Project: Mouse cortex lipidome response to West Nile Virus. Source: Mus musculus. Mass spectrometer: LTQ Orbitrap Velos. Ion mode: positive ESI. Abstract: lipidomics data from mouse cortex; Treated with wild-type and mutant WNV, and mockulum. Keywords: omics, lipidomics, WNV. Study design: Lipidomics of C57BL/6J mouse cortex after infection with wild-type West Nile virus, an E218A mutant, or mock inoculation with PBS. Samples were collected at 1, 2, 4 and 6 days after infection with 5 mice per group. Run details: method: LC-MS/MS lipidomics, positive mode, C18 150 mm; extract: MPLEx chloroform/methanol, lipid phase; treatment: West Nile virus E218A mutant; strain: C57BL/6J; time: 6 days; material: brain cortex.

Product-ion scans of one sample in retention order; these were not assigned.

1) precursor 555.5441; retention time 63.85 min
178.960; 19
205.178; 8
293.305; 14
363.085; 40
401.456; 33
413.295; 18
485.572; 45
499.273; 16
500.348; 45
507.558; 35
536.742; 100
537.642; 85
539.474; 50
553.527; 31

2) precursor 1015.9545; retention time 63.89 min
369.983; 19
389.391; 100
391.340; 20
403.348; 24
428.242; 24
429.333; 36
612.562; 19
629.676; 22
630.634; 32
631.620; 56
674.785; 20
706.590; 29
707.522; 90
708.708; 73
731.762; 19
733.731; 21
734.619; 51
771.890; 21
844.505; 25
954.995; 39
956.037; 52
957.056; 26
958.044; 31
978.041; 26
988.750; 23
996.908; 64
997.816; 71
1006.630; 22

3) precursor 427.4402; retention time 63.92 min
109.145; 27
131.166; 29
150.159; 19
164.100; 40
171.147; 43
203.162; 19
210.145; 20
215.222; 75
230.995; 47
237.207; 24
257.227; 34
258.309; 100
259.220; 24
273.301; 63
281.261; 18
300.309; 51
301.269; 68
314.364; 56
315.247; 47
323.367; 34
327.394; 32
328.397; 88
336.354; 29
357.386; 41
369.275; 24
397.182; 25
409.025; 21
410.077; 40

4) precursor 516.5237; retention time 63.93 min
225.956; 40
286.281; 80
443.982; 55
460.132; 100
500.037; 33
505.073; 54

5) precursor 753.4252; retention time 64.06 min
163.956; 5
213.188; 6
340.018; 13
364.374; 19
365.364; 8
379.437; 52
389.256; 8
392.269; 43
413.284; 5
451.538; 7
479.585; 43
487.574; 4
496.523; 4
509.475; 8
583.507; 6
589.548; 5
611.701; 8
628.085; 6
632.806; 4
655.772; 12
689.786; 9
693.615; 4
694.661; 42
709.611; 100
710.554; 7
734.777; 29
735.628; 38
736.614; 28

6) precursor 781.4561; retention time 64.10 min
248.296; 8
253.039; 5
264.327; 28
265.209; 46
486.452; 16
487.467; 5
488.369; 15
496.365; 6
514.471; 7
517.285; 5
539.596; 12
545.343; 15
600.733; 24
601.716; 100
603.675; 16
619.715; 5
627.767; 12
657.684; 32
665.768; 9
683.682; 20
691.750; 8
698.840; 11
724.512; 9
738.065; 7
739.109; 25
739.945; 8
746.500; 8
763.996; 59

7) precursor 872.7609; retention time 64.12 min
184.030; 35
256.912; 17
313.271; 18
429.198; 15
466.533; 15
502.403; 27
506.309; 37
544.611; 16
591.121; 17
598.708; 57
599.771; 20
664.458; 39
687.963; 33
689.855; 16
710.748; 16
731.719; 12
732.664; 12
747.632; 41
749.463; 16
750.527; 14
770.880; 21
771.546; 13
784.016; 35
803.246; 26
836.708; 100
854.101; 18
855.009; 64
863.126; 38

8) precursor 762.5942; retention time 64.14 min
184.094; 100
185.039; 10
220.157; 15
337.355; 11
340.140; 10
353.022; 11
377.315; 14
395.033; 7
437.341; 10
449.463; 11
609.631; 14
622.840; 8
639.506; 7
653.757; 8
665.557; 14
690.847; 21
700.712; 10
719.554; 16
744.856; 13
746.934; 11

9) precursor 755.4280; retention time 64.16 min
263.316; 2
278.329; 2
291.266; 3
340.013; 19
341.010; 7
342.030; 16
361.344; 33
362.338; 24
363.445; 29
379.388; 100
380.366; 49
381.403; 84
696.595; 3
736.892; 18
738.342; 94
739.153; 3

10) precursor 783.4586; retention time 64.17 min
184.042; 24
185.010; 2
265.305; 3
392.449; 4
414.346; 5
430.459; 8
515.764; 6
527.425; 2
578.927; 3
593.651; 4
600.598; 25
601.626; 3
602.917; 7
603.896; 24
621.744; 19
642.670; 16
658.606; 3
685.744; 3
689.528; 3
724.427; 100
725.043; 3
728.558; 4
739.602; 6
740.755; 6

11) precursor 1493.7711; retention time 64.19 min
597.564; 18
599.765; 3
621.645; 4
623.554; 28
734.637; 2
823.584; 3
845.584; 4
847.536; 2
853.642; 7
869.417; 3
871.538; 93
872.668; 2
873.578; 5
879.620; 7
895.628; 6
897.547; 100
898.722; 3
899.629; 4
921.595; 4
923.549; 5
945.640; 7

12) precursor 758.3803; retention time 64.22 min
93.129; 3
95.086; 6
97.080; 3
97.101; 3
146.982; 5
184.073; 67
215.991; 4
294.316; 7
339.288; 9
359.031; 3
367.320; 82
369.335; 35
390.275; 6
392.291; 11
395.352; 7
423.415; 4
431.961; 3
519.755; 3
531.739; 3
569.225; 3
584.062; 3
715.700; 3
758.381; 100

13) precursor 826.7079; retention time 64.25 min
349.385; 2
379.404; 4
571.311; 1
621.847; 1
634.851; 2
644.656; 3
645.713; 5
646.814; 21
648.598; 6
662.743; 3
664.764; 7
685.514; 2
715.885; 2
729.466; 3
767.724; 5
768.939; 1
796.256; 1
807.619; 3
808.812; 17
826.709; 100

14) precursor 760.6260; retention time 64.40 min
184.005; 48
364.273; 3
369.310; 25
392.278; 100
448.497; 2
742.647; 16

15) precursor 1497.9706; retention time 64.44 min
598.603; 19
599.608; 23
601.584; 22
623.678; 22
624.604; 20
625.718; 19
626.644; 17
847.658; 30
848.690; 16
849.643; 29
850.623; 34
871.616; 50
872.553; 47
873.558; 95
874.560; 96
875.626; 57
876.623; 29
880.686; 16
895.602; 23
896.600; 50
897.534; 84
898.638; 100
899.637; 88
900.564; 46
921.546; 33
922.572; 39
923.688; 56
924.627; 39

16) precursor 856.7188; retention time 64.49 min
184.076; 46
498.684; 10
507.760; 6
528.335; 6
533.382; 7
565.086; 9
600.359; 9
602.208; 10
715.003; 14
758.671; 9
769.685; 98
776.785; 14
793.810; 9
797.745; 100
826.726; 12
837.960; 51
838.984; 38

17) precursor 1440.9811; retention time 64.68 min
672.420; 23
677.692; 21
785.945; 17
790.608; 24
796.316; 29
802.639; 19
830.736; 20
832.793; 24
835.531; 16
844.777; 18
873.632; 26
875.531; 16
893.558; 27
977.020; 21
1055.895; 26
1092.682; 27
1102.683; 31
1106.702; 26
1224.717; 19
1257.022; 27
1271.143; 20
1299.996; 21
1308.292; 32
1318.239; 17
1327.492; 21
1389.330; 18
1405.981; 26
1423.206; 100

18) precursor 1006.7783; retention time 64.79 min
341.198; 4
380.443; 2
384.427; 3
402.348; 8
403.370; 9
417.261; 4
444.404; 2
445.407; 5
597.281; 2
599.613; 13
626.766; 4
627.573; 100
698.760; 2
722.630; 4
738.588; 2
860.915; 3
896.997; 3
931.650; 3
947.735; 2
970.882; 3
987.632; 13
988.981; 5
990.048; 2

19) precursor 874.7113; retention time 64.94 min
183.991; 100
185.005; 29
186.058; 6
505.543; 2
610.585; 2
689.489; 2
856.493; 3
857.320; 2

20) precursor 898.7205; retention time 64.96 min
184.047; 33
274.905; 22
298.228; 17
298.948; 15
338.257; 17
435.088; 13
496.281; 16
521.342; 22
522.792; 17
593.158; 17
602.774; 23
603.635; 13
624.594; 61
645.855; 11
678.503; 18
726.929; 19
742.772; 10
784.105; 17
801.435; 11
814.521; 9
823.787; 13
836.068; 83
838.611; 55
839.591; 73
843.500; 18
853.864; 11
880.050; 100
881.024; 47

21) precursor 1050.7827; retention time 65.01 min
302.206; 9
400.321; 34
406.290; 9
444.466; 13
446.320; 16
465.850; 8
473.362; 7
526.348; 33
544.625; 12
651.932; 8
664.589; 14
666.377; 14
668.724; 12
697.719; 7
725.596; 43
728.969; 12
746.710; 29
764.634; 100
769.751; 14
831.540; 8
841.146; 9
867.784; 15
897.242; 11
917.996; 9
947.047; 11
991.853; 51
994.750; 11
1033.044; 30

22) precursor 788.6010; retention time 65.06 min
167.039; 13
183.215; 4
184.045; 100
184.834; 17
404.345; 5
447.424; 11
508.287; 11
520.217; 4
530.678; 7
531.469; 4
573.583; 9
603.521; 12
621.482; 5
634.517; 8
635.453; 12
708.734; 2
726.843; 14
728.477; 10
732.147; 3
770.877; 21

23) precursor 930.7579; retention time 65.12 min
222.171; 8
290.199; 9
522.417; 10
546.466; 10
590.700; 11
591.726; 13
658.298; 9
800.754; 9
832.867; 11
842.432; 12
859.717; 9
869.026; 17
870.928; 12
873.844; 16
882.941; 12
886.728; 11
912.155; 58
912.960; 100
916.763; 16

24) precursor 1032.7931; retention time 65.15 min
341.328; 5
403.352; 2
428.303; 2
429.245; 2
624.558; 2
625.636; 16
627.616; 100
629.197; 2
652.686; 4
770.996; 2
891.756; 9
894.546; 2
910.877; 2
944.272; 2
956.019; 3
970.434; 2
986.990; 3
1013.900; 9
1015.039; 5

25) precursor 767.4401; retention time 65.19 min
234.112; 6
265.222; 39
293.329; 39
296.273; 24
347.692; 78
463.537; 26
575.827; 14
586.681; 41
587.673; 100
589.755; 26
604.721; 32
627.771; 28
643.369; 40
669.492; 29
695.747; 17
697.931; 23
748.857; 11
749.718; 23

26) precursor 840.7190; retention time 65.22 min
395.458; 10
553.461; 12
567.859; 7
581.648; 21
644.702; 9
655.704; 100
657.565; 14
659.727; 17
660.708; 8
678.766; 28
696.520; 9
699.697; 9
742.673; 25
752.933; 9
753.673; 14
763.909; 8
765.932; 8
777.911; 11
778.786; 14
781.736; 58
782.599; 12
793.664; 9
794.849; 12
796.172; 11
819.013; 8
822.145; 20
822.816; 66
823.771; 26

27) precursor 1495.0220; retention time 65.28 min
597.557; 11
598.631; 11
623.594; 20
624.560; 10
845.657; 12
853.686; 25
869.499; 14
871.515; 90
872.589; 38
873.510; 13
875.654; 19
877.644; 10
879.535; 28
893.368; 16
894.576; 15
895.636; 28
897.604; 100
898.531; 65
899.627; 15
900.670; 10
901.578; 16
917.456; 12
919.547; 43
920.561; 12
921.616; 24
945.652; 20
946.539; 10
1476.236; 10

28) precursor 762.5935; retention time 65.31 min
183.982; 100
185.024; 8
621.612; 4
743.858; 2
744.888; 3

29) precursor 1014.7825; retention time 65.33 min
91.054; 4
93.070; 5
95.085; 6
97.065; 3
97.101; 2
105.070; 3
107.085; 4
109.101; 4
117.070; 3
119.085; 3
121.101; 5
131.085; 3
133.101; 2
135.117; 3
279.268; 7
282.279; 27
307.299; 7
310.310; 31
385.273; 14
532.544; 72
550.555; 3
612.510; 5
630.521; 100

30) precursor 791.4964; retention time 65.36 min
205.086; 2
264.309; 39
468.457; 4
508.719; 2
522.557; 2
563.875; 3
600.736; 4
607.652; 5
611.589; 6
612.736; 100
614.808; 8
630.767; 34
651.550; 14
652.703; 7
696.443; 2
715.696; 3
748.905; 3
757.897; 4
774.800; 6
785.225; 4

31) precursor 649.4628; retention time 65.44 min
347.330; 5
348.310; 6
385.363; 6
386.358; 10
387.360; 2
441.516; 51
442.448; 100
443.421; 29
536.537; 2
591.589; 4
592.588; 35
593.574; 16

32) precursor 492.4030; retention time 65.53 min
210.197; 3
213.266; 6
276.214; 3
330.382; 7
361.353; 7
403.830; 12
412.369; 4
436.355; 4
437.237; 10
438.466; 3
447.418; 100
451.345; 7
474.340; 34
475.766; 2

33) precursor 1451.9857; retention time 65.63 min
574.458; 7
575.674; 20
576.612; 25
577.719; 8
601.702; 19
602.633; 30
603.877; 18
824.185; 6
847.611; 6
848.596; 15
849.489; 60
850.662; 100
851.544; 43
852.365; 12
853.568; 6
854.744; 7
858.795; 9
873.563; 18
874.999; 11
875.722; 64
876.577; 88
877.670; 44
878.715; 20
879.526; 9
901.559; 6
968.905; 6
1433.889; 10
1435.206; 6

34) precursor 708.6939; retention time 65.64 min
383.139; 3
439.203; 25
495.265; 100
551.328; 38
607.389; 5
693.351; 5

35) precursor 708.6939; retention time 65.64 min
201.169; 3
277.183; 2
284.283; 3
303.352; 4
312.984; 4
314.226; 3
353.203; 3
403.338; 2
423.303; 3
424.355; 3
438.016; 5
503.503; 3
507.414; 5
546.503; 3
581.262; 3
608.399; 5
611.636; 8
637.301; 2
650.050; 6
653.438; 4
664.472; 100
665.310; 5
666.400; 4
671.713; 4
691.636; 8
692.511; 12
693.498; 4
708.691; 62

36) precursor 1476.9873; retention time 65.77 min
576.561; 12
577.570; 14
601.558; 36
602.674; 47
603.690; 16
605.606; 13
626.627; 11
627.704; 13
849.608; 13
850.623; 39
851.552; 35
852.702; 31
853.626; 16
871.567; 8
872.561; 26
873.550; 23
874.527; 34
875.586; 90
876.558; 100
877.561; 44
878.658; 30
879.622; 20
880.621; 12
898.663; 9
899.634; 16
900.641; 27
901.683; 54
902.645; 47

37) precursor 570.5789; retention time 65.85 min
185.227; 20
199.104; 37
200.047; 2
213.107; 20
297.275; 4
325.373; 3
353.350; 2
409.494; 100
423.432; 66
494.387; 2
507.602; 6
525.509; 29
526.121; 3
533.998; 4
551.908; 3
552.818; 15
553.563; 48
570.585; 10

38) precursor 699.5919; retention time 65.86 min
269.276; 5
357.304; 52
375.332; 15
385.389; 3
429.299; 100
636.760; 2
654.667; 2
681.647; 52

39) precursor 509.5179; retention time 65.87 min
417.442; 5
434.502; 7
435.495; 16
437.491; 4
453.418; 3
454.499; 37
455.507; 100

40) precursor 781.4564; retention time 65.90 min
340.099; 16
389.409; 44
390.372; 3
407.444; 100
763.266; 3
764.497; 37

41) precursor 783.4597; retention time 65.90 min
176.069; 2
184.041; 12
207.230; 3
254.159; 3
264.312; 4
277.291; 2
291.275; 2
293.306; 4
340.075; 17
341.120; 11
342.053; 15
389.389; 49
393.373; 2
407.447; 100
409.474; 84
578.657; 5
599.338; 2
600.481; 4
602.755; 4
603.866; 5
621.611; 6
653.587; 2
724.588; 41
740.621; 3
764.797; 10
765.812; 12
766.523; 84
767.913; 2

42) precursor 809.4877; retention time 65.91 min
239.206; 18
304.173; 21
346.106; 28
367.294; 32
411.450; 26
421.511; 59
479.535; 26
505.140; 11
577.811; 17
594.501; 39
623.410; 43
628.819; 69
629.483; 40
646.715; 51
648.431; 46
689.715; 21
711.827; 57
737.867; 43
747.646; 28
750.597; 100
754.029; 68
766.723; 50
781.804; 13
791.770; 66
800.610; 67

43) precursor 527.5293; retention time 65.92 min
341.193; 10
369.206; 8
381.150; 5
403.459; 5
416.311; 4
454.522; 4
491.502; 7
507.595; 3
509.599; 100
510.344; 4
513.114; 9

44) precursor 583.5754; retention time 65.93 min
123.011; 15
191.169; 21
201.184; 21
227.187; 14
247.298; 19
269.158; 17
279.280; 58
301.252; 22
379.317; 50
383.440; 52
454.258; 27
483.501; 30
485.530; 18
491.562; 100
511.674; 97
522.444; 38
525.657; 37
527.456; 18
539.458; 44
556.562; 58
557.182; 24
566.633; 22
577.023; 29

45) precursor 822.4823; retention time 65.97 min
176.133; 25
184.073; 100
203.256; 38
231.965; 29
240.064; 33
264.269; 53
272.331; 26
281.786; 27
449.467; 31
505.802; 32
585.255; 31
776.035; 28

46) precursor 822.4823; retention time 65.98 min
228.107; 18
264.315; 46
294.368; 5
444.281; 23
445.042; 14
470.413; 9
515.386; 10
584.455; 16
588.590; 13
601.473; 13
610.389; 8
633.341; 10
642.922; 100
644.789; 13
654.409; 13
660.714; 39
681.814; 16
709.523; 11
724.807; 15
752.927; 16
766.830; 14
779.766; 9
787.218; 21
803.866; 41
804.610; 15

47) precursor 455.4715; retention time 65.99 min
109.987; 30
122.107; 15
150.111; 9
152.113; 21
159.063; 40
167.214; 11
174.186; 9
181.199; 12
187.147; 56
188.948; 15
197.221; 71
202.054; 34
215.166; 42
266.164; 13
315.276; 14
322.202; 18
328.403; 100
355.411; 19
356.252; 42
383.429; 52
401.661; 37
435.834; 38
437.472; 73

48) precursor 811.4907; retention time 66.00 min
184.037; 100
185.075; 13
208.007; 3
606.165; 2
618.768; 3
619.775; 7
625.545; 3
626.663; 5
628.741; 7
630.720; 29
631.801; 95
633.135; 7
633.831; 9
648.740; 19
649.824; 35
656.485; 2
670.002; 2
670.789; 3
713.559; 58
723.787; 2
751.682; 18
752.701; 49
768.651; 20
793.763; 16
794.562; 7

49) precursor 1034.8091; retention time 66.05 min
389.388; 2
405.375; 6
406.263; 7
407.349; 6
412.430; 2
430.342; 11
431.322; 15
445.523; 4
564.098; 5
627.695; 100
723.919; 3
724.606; 3
886.029; 2
943.909; 2
1006.999; 3
1015.916; 5
1016.933; 2
1025.209; 2

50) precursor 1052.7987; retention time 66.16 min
416.411; 10
418.498; 14
426.387; 13
441.536; 11
443.775; 7
504.468; 8
526.394; 46
544.231; 12
579.530; 8
635.472; 7
725.658; 8
728.623; 11
748.735; 15
756.709; 13
766.773; 100
771.068; 21
777.775; 9
783.372; 21
869.823; 24
964.957; 8
993.004; 12
993.898; 79
1008.362; 11
1014.979; 12
1025.578; 10
1034.368; 24
1035.199; 63
1036.044; 23

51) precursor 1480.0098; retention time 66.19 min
576.566; 6
600.660; 10
601.625; 15
602.637; 30
603.651; 19
604.615; 15
605.484; 6
628.710; 12
850.644; 17
851.713; 17
852.666; 21
853.828; 18
873.738; 5
874.734; 15
875.676; 41
876.598; 87
877.578; 100
878.683; 46
879.615; 24
880.539; 12
900.835; 6
901.659; 9
902.691; 8
903.709; 19
904.711; 7
1013.873; 6
1461.180; 9
1462.368; 5
